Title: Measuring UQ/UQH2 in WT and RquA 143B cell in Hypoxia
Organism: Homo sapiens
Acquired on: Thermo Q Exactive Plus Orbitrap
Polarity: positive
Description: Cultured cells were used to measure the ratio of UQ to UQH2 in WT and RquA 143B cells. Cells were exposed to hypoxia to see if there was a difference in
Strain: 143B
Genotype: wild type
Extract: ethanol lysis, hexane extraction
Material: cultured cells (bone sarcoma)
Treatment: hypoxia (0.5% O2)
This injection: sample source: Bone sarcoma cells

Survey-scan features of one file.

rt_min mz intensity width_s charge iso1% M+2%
2.90 723.597 5.4e4 2 - - -
2.90 870.553 3.4e4 7 1 73 -
2.90 889.557 3.5e4 1 - - -
2.91 791.569 7.6e4 3 - - -
2.91 851.673 4.8e4 1 - - -
2.92 760.812 7.3e4 1 - - -
2.92 724.530 4.4e4 3 - - -
2.92 844.541 5.0e4 1 - - -
2.92 850.536 3.4e4 4 - - -
2.92 829.695 3.8e4 12 - - -
2.92 793.072 3.4e4 4 - - -
2.92 761.215 3.8e4 10 - - -
2.93 905.597 5.1e4 8 - - -
2.93 851.688 5.0e4 1 - - -
2.94 860.488 6.0e4 7 - - -
2.94 786.299 5.1e4 8 - - -
2.94 802.650 1.4e5 4 - - -
2.94 819.605 8.1e4 8 - - -
2.94 888.528 4.2e4 1 - - -
2.94 606.552 4.1e4 14 1 41 -
2.94 851.674 5.2e4 1 - - -
2.95 631.625 1.5e5 1 - - -
2.95 601.520 7.4e4 1 - - -
2.95 664.447 9.0e4 3 - - -
2.95 856.585 3.5e4 1 - - -
2.95 610.591 8.8e4 7 - - -
2.96 844.541 5.1e4 1 - - -
2.96 731.581 6.0e4 2 - - -
2.96 606.543 5.5e4 2 - - -
2.96 746.327 4.3e4 1 - - -
2.96 780.059 3.8e4 5 - - -
2.96 888.548 4.7e4 1 - - -
2.96 874.569 3.7e4 7 - - -
2.97 677.556 1.5e5 28 - - -
2.97 866.681 5.4e4 2 - - -
2.97 724.533 3.8e4 3 - - -
2.97 791.572 8.4e4 1 - - -
2.97 640.639 4.4e4 2 - - -
2.97 865.642 3.9e4 2 - - -
2.97 828.544 4.0e4 6 - - -
2.97 886.527 3.6e4 5 - - -
2.98 731.587 5.8e4 1 - - -
2.98 825.647 1.1e5 1 - - -
2.98 876.555 5.2e4 27 - - -
2.98 849.653 3.7e4 1 - - -
2.98 604.539 3.6e4 3 - - -
2.98 844.519 5.8e4 6 - - -
2.98 805.566 4.4e4 9 - - -
2.99 678.568 6.9e4 6 - - -
2.99 828.671 3.6e4 1 - - -
2.99 888.561 4.2e4 3 - - -
2.99 791.570 7.4e4 1 - - -
2.99 606.555 3.8e4 3 - - -
2.99 664.459 3.6e4 2 - - -
3.00 851.688 5.6e4 4 - - -
3.00 765.594 4.7e4 11 - - -
3.00 761.481 1.1e5 2 - - -
3.00 805.571 3.6e4 1 - - -
3.00 905.605 4.6e4 2 - - -
3.01 786.482 7.4e4 2 - - -
3.01 777.658 3.6e4 1 - - -
3.01 664.446 8.1e4 1 - - -
3.02 854.568 3.8e4 4 - - -
3.02 861.503 4.6e4 1 - - -
3.02 804.563 6.4e4 3 - - -
3.02 888.552 5.2e4 2 - - -
3.02 865.654 5.2e4 3 1 84 -
3.02 889.573 3.7e4 1 - - -
3.03 740.549 6.4e4 1 - - -
3.03 731.576 4.9e4 1 - - -
3.03 758.218 3.8e4 3 - - -
3.03 796.075 3.5e4 4 - - -
3.03 851.674 3.4e4 1 - - -
3.03 631.625 1.5e5 1 - - -
3.03 601.521 7.9e4 1 - - -
3.03 664.450 8.4e4 1 1 23 -
3.04 844.539 4.6e4 3 - - -
3.04 761.479 1.1e5 3 - - -
3.04 786.482 6.5e4 3 - - -
3.04 851.685 5.2e4 2 - - -
3.04 777.566 1.5e5 2 - - -
3.04 886.531 3.7e4 1 - - -
3.04 731.582 6.0e4 32 - - -
3.04 860.509 4.9e4 4 - - -
3.04 694.566 4.7e4 22 - - -
3.04 751.632 4.4e4 18 - - -
3.04 604.537 3.7e4 7 - - -
3.05 846.635 3.8e4 5 - - -
3.05 849.652 3.4e4 4 - - -
3.05 802.656 1.2e5 4 - - -
3.05 828.673 5.1e4 4 - - -
3.05 865.658 5.2e4 5 - - -
3.05 726.545 3.4e4 10 - - -
3.05 664.447 7.0e4 1 1 22 -
3.05 678.565 6.8e4 7 - - -
3.05 888.551 5.1e4 1 - - -
3.05 606.544 4.4e4 1 - - -
3.05 861.513 3.5e4 3 - - -
3.06 854.570 3.8e4 5 - - -
3.06 840.664 1.2e5 27 - - -
3.06 793.583 1.0e5 2 - - -
3.06 826.675 7.9e4 11 - - -
3.06 786.299 5.3e4 3 - - -
3.06 844.518 4.5e4 2 - - -
3.07 746.326 4.6e4 3 - - -
3.07 791.573 7.8e4 2 - - -
3.08 805.554 4.8e4 1 - - -
3.08 844.661 3.6e4 2 - - -
3.08 828.539 3.3e4 2 - - -
3.09 848.646 6.5e4 9 - - -
3.09 802.644 1.2e5 3 - - -
3.09 723.608 6.9e4 47 - - -
3.09 866.681 5.6e4 3 - - -
3.09 835.606 1.0e5 8 - - -
3.09 600.609 4.6e4 7 - - -
3.09 846.631 3.9e4 1 1 71 -
3.09 717.568 3.4e4 3 - - -
3.09 777.661 4.8e4 2 - - -
3.09 905.601 4.3e4 2 - - -
3.10 647.458 9.8e4 1 - - -
3.10 606.544 4.6e4 1 - - -
3.10 685.436 4.4e4 1 - - -
3.10 765.595 4.0e4 2 - - -
3.10 791.621 9.0e4 10 - - -
3.10 630.631 8.7e4 15 - - -
3.10 664.448 7.2e4 6 - - -
3.10 616.636 6.4e4 11 1 30 -
3.10 628.530 5.8e4 2 - - -
3.10 714.665 4.0e4 4 - - -
3.10 828.687 5.2e4 4 - - -
3.11 777.563 1.3e5 1 - - -
3.11 713.619 7.5e4 3 - - -
3.11 737.582 6.3e4 3 - - -
3.11 786.299 4.9e4 1 - - -
3.11 846.648 4.1e4 1 - - -
3.12 606.544 4.5e4 1 - - -
3.12 860.505 3.9e4 1 - - -
3.12 804.564 6.4e4 2 - - -
3.12 848.669 7.1e4 4 - - -
3.13 827.696 7.2e4 8 - - -
3.13 805.553 4.5e4 1 - - -
3.13 761.875 4.5e4 7 - - -
3.13 777.541 1.6e5 2 - - -
3.13 856.585 3.5e4 5 - - -
3.13 751.632 4.4e4 16 - - -
3.13 606.554 3.7e4 1 - - -
3.13 637.558 3.4e4 15 - - -
3.14 628.535 7.0e4 3 - - -
3.14 846.648 4.7e4 1 - - -
3.14 647.457 1.0e5 1 1 58 -
3.14 680.484 6.6e4 1 1 52 -
3.14 761.478 9.8e4 1 - - -
3.14 786.301 5.2e4 1 - - -
3.14 828.669 4.0e4 1 - - -
3.14 849.650 3.5e4 6 - - -
3.15 828.684 5.0e4 1 - - -
3.15 829.704 4.3e4 1 - - -
3.15 826.677 8.1e4 5 - - -
3.15 746.328 3.8e4 1 - - -
3.15 802.652 1.2e5 5 - - -
3.15 848.646 5.9e4 5 - - -
3.15 805.549 4.8e4 1 - - -
3.15 828.544 3.4e4 1 - - -
3.16 866.684 6.3e4 9 - - -
3.16 802.661 1.0e5 2 - - -
3.16 698.558 3.9e4 7 - - -
3.16 741.558 3.8e4 22 - - -
3.16 859.595 4.5e4 16 - - -
3.16 777.541 1.4e5 1 - - -
3.16 724.530 3.4e4 3 - - -
3.17 765.606 4.7e4 1 - - -
3.17 825.656 1.2e5 23 - - -
3.17 882.602 4.6e4 17 - - -
3.17 844.538 3.8e4 6 - - -
3.17 851.686 5.5e4 7 - - -
3.17 867.667 3.4e4 11 - - -
3.18 791.573 1.0e5 1 - - -
3.18 716.563 8.5e4 11 - - -
3.18 678.563 5.8e4 7 - - -
3.18 777.659 5.5e4 22 - - -
3.18 746.327 4.3e4 3 - - -
3.18 611.530 4.1e4 2 - - -
3.18 738.556 3.3e4 2 - - -
3.18 740.554 8.2e4 16 - - -
3.19 854.567 4.1e4 8 - - -
3.19 780.057 3.6e4 7 - - -
3.19 848.673 5.5e4 1 - - -
3.19 746.388 4.2e4 2 - - -
3.19 604.539 3.6e4 10 - - -
3.19 726.546 3.3e4 9 - - -
3.19 664.448 7.5e4 2 - - -
3.19 849.666 3.5e4 1 - - -
3.19 856.583 3.4e4 2 - - -
3.20 777.564 1.5e5 3 - - -
3.20 860.512 4.9e4 5 1 73 -
3.20 717.572 4.7e4 11 - - -
3.20 846.654 4.7e4 1 - - -
3.20 802.647 1.3e5 3 - - -
3.20 829.694 3.5e4 2 - - -
3.21 888.556 5.1e4 10 - - -
3.21 860.487 5.4e4 1 - - -
3.21 851.689 4.7e4 2 - - -
3.21 835.608 9.0e4 9 - - -
3.21 870.549 3.7e4 1 - - -
3.22 805.555 6.1e4 4 - - -
3.22 630.622 5.3e4 2 - - -
3.22 760.815 4.4e4 1 - - -
3.22 826.678 7.1e4 1 - - -
3.22 849.660 4.5e4 1 - - -
3.22 840.665 1.1e5 6 - - -
3.22 905.592 5.4e4 13 - - -
3.22 846.633 3.5e4 1 - - -
3.23 886.531 4.1e4 9 - - -
3.23 848.648 6.2e4 3 - - -
3.23 664.447 6.9e4 3 - - -
3.23 876.556 5.2e4 12 1 55 -
3.23 889.565 4.4e4 19 - - -
3.23 851.674 4.0e4 1 - - -
3.24 730.565 1.1e5 9 - - -
3.24 737.582 8.1e4 24 - - -
3.24 865.651 5.5e4 1 1 87 -
3.24 828.690 4.6e4 1 1 75 -
3.24 829.690 3.3e4 3 - - -
3.24 678.554 4.6e4 2 - - -
3.24 765.596 3.7e4 5 - - -
3.24 706.284 4.4e4 44 - - -
3.24 826.675 7.6e4 18 - - -
3.24 761.364 6.7e4 12 - - -
3.24 805.563 4.6e4 2 - - -
3.24 843.667 9.8e4 67 - - -
3.24 628.531 7.7e4 34 - - -
3.24 794.064 3.3e4 6 - - -
3.25 791.621 8.4e4 4 - - -
3.25 803.644 6.5e4 14 - - -
3.25 786.300 5.1e4 16 - - -
3.25 828.685 4.9e4 1 - - -
3.25 905.598 4.8e4 3 - - -
3.25 746.328 4.3e4 2 - - -
3.25 845.539 3.5e4 1 - - -
3.25 809.093 3.4e4 1 - - -
3.25 860.514 4.7e4 1 - - -
3.25 844.518 5.1e4 1 - - -
3.25 850.540 3.4e4 1 - - -
3.25 730.565 9.8e4 10 - - -
3.25 888.564 4.0e4 2 - - -
3.25 796.076 3.3e4 4 - - -
3.26 786.483 6.3e4 3 - - -
3.26 860.490 5.5e4 2 - - -
3.26 773.071 3.6e4 11 - - -
3.26 888.555 5.4e4 6 - - -
3.26 870.555 4.0e4 9 - - -
3.27 761.484 9.8e4 1 - - -
3.27 851.686 5.5e4 4 - - -
3.27 906.598 4.0e4 6 - - -
3.27 777.563 1.3e5 16 - - -
3.27 848.647 6.1e4 4 1 56 -
3.27 746.327 3.6e4 1 - - -
3.27 844.519 6.0e4 2 - - -
3.27 706.335 3.4e4 2 - - -
3.27 829.700 3.4e4 4 - - -
3.28 840.664 9.8e4 5 - - -
3.28 780.061 3.4e4 5 - - -
3.28 828.673 5.2e4 3 - - -
3.28 888.534 4.8e4 1 - - -
3.28 866.662 3.9e4 2 - - -
3.28 791.574 8.5e4 2 - - -
3.28 859.594 4.1e4 3 - - -
3.28 846.632 3.5e4 3 - - -
3.29 802.651 1.3e5 9 - - -
3.29 866.682 5.0e4 3 - - -
3.29 860.513 4.3e4 11 - - -
3.29 905.605 5.3e4 1 - - -
3.31 647.458 1.5e5 1 1 47 -
3.31 680.482 7.4e4 2 1 60 -
3.31 765.609 3.5e4 1 - - -
3.32 802.643 1.1e5 1 - - -
3.32 760.877 6.7e4 4 - - -
3.32 848.669 5.6e4 2 - - -
3.33 865.661 4.7e4 1 - - -
3.33 849.651 3.4e4 5 - - -
3.33 851.672 4.9e4 3 - - -
3.33 786.368 5.0e4 1 - - -
3.33 613.614 1.0e5 1 - - -
3.33 848.645 5.2e4 3 - - -
3.34 854.568 3.9e4 6 - - -
3.34 866.685 5.1e4 1 - - -
3.35 828.687 4.5e4 5 - - -
3.35 846.647 4.0e4 1 1 57 -
3.35 765.597 4.4e4 5 - - -
3.35 851.685 5.1e4 2 - - -
3.36 629.546 9.6e4 47 - - -
3.36 761.365 5.2e4 21 - - -
3.36 751.635 3.3e4 2 - - -
3.37 604.611 3.4e4 3 - - -
3.37 829.700 3.5e4 5 - - -
3.37 840.666 8.8e4 4 - - -
3.37 655.566 4.8e4 25 - - -
3.38 846.632 3.5e4 2 - - -
3.38 613.624 9.7e4 5 - - -
3.38 888.556 4.4e4 1 - - -
3.38 835.613 7.9e4 4 - - -
3.38 851.673 4.0e4 2 - - -
3.39 604.610 3.3e4 1 - - -
3.39 791.574 8.4e4 1 - - -
3.40 889.576 3.4e4 1 - - -
3.40 848.647 5.1e4 2 - - -
3.40 844.531 3.5e4 1 - - -
3.40 846.644 3.7e4 1 - - -
3.41 851.685 4.9e4 4 - - -
3.41 604.623 4.6e4 1 - - -
3.41 613.620 8.7e4 2 - - -
3.41 616.630 3.7e4 13 - - -
3.41 791.575 7.7e4 1 - - -
3.42 664.461 3.5e4 1 - - -
3.42 730.568 9.3e4 4 - - -
3.42 866.681 5.2e4 3 - - -
3.42 786.368 4.8e4 2 - - -
3.43 829.693 3.8e4 4 - - -
3.43 846.633 3.7e4 4 - - -
3.43 604.608 3.4e4 2 - - -
3.44 805.555 5.4e4 8 - - -
3.44 888.551 3.8e4 1 - - -
3.45 848.670 5.5e4 1 - - -
3.45 849.651 3.5e4 7 - - -
3.45 865.662 4.7e4 1 - - -
3.45 889.568 4.0e4 4 - - -
3.45 746.327 3.7e4 12 - - -
3.45 886.527 3.6e4 3 - - -
3.46 613.626 7.6e4 4 - - -
3.46 678.549 4.2e4 12 - - -
3.46 828.671 3.4e4 1 - - -
3.46 803.644 5.8e4 8 - - -
3.46 848.648 4.8e4 1 - - -
3.46 613.613 3.6e4 1 - - -
3.46 844.540 3.6e4 11 - - -
3.46 804.559 8.9e4 17 - - -
3.47 865.642 3.5e4 3 - - -
3.48 791.620 8.0e4 1 - - -
3.48 888.557 5.0e4 8 - - -
3.48 751.631 4.2e4 12 - - -
3.48 866.685 6.0e4 4 - - -
3.49 760.358 1.0e5 8 - - -
3.49 851.671 3.4e4 1 - - -
3.49 613.614 6.7e4 2 - - -
3.49 828.685 4.8e4 6 - - -
3.49 805.563 4.5e4 1 - - -
3.49 805.550 4.5e4 1 - - -
3.49 725.543 4.3e4 2 - - -
3.50 876.549 3.8e4 2 - - -
3.50 840.665 8.5e4 4 - - -
3.50 613.534 3.5e4 2 - - -
3.50 848.669 5.5e4 1 - - -
3.50 829.704 3.5e4 3 - - -
3.50 854.564 3.4e4 8 - - -
3.51 765.598 3.5e4 5 - - -
3.52 829.697 3.5e4 5 - - -
3.52 865.657 4.5e4 1 - - -
3.53 760.875 8.3e4 13 - - -
3.53 678.539 4.6e4 12 - - -
3.53 791.575 8.9e4 9 - - -
3.53 731.581 4.6e4 3 - - -
3.53 865.641 3.4e4 1 - - -
3.54 840.643 7.5e4 2 - - -
3.54 835.663 6.8e4 1 - - -
3.54 848.644 5.7e4 5 1 56 -
3.54 805.560 5.5e4 4 - - -
3.55 803.643 6.1e4 6 - - -
3.55 826.676 6.3e4 1 - - -
3.55 866.658 4.5e4 4 1 80 -
3.55 765.612 3.9e4 1 - - -
3.56 601.519 1.3e5 1 - - -
3.56 604.606 7.6e4 14 - - -
3.56 604.536 7.1e4 13 - - -
3.56 628.625 3.4e4 3 - - -
3.56 618.621 3.3e4 14 - - -
3.56 664.456 3.4e4 5 - - -
3.57 826.650 5.9e4 2 - - -
3.57 828.682 4.9e4 2 - - -
3.57 840.666 9.4e4 4 - - -
3.57 851.684 5.7e4 13 - - -
3.57 889.563 3.5e4 5 - - -
3.57 804.556 8.2e4 1 - - -
3.57 737.593 5.7e4 9 - - -
3.58 905.591 4.5e4 10 - - -
3.58 765.596 3.9e4 3 - - -
3.58 865.637 3.4e4 2 - - -
3.58 615.628 1.2e5 3 - - -
3.58 613.613 1.0e5 1 - - -
3.58 631.633 7.6e4 21 - - -
3.58 610.590 5.0e4 5 - - -
3.58 616.639 4.3e4 1 - - -
3.59 866.682 6.6e4 1 - - -
3.59 848.669 5.5e4 2 - - -
3.59 791.600 8.5e4 3 - - -
3.59 751.633 4.1e4 5 - - -
3.60 840.642 8.6e4 6 - - -
3.60 804.561 8.8e4 6 - - -
3.60 851.668 3.4e4 1 - - -
3.61 723.596 4.7e4 1 - - -
3.61 758.220 3.7e4 23 - - -
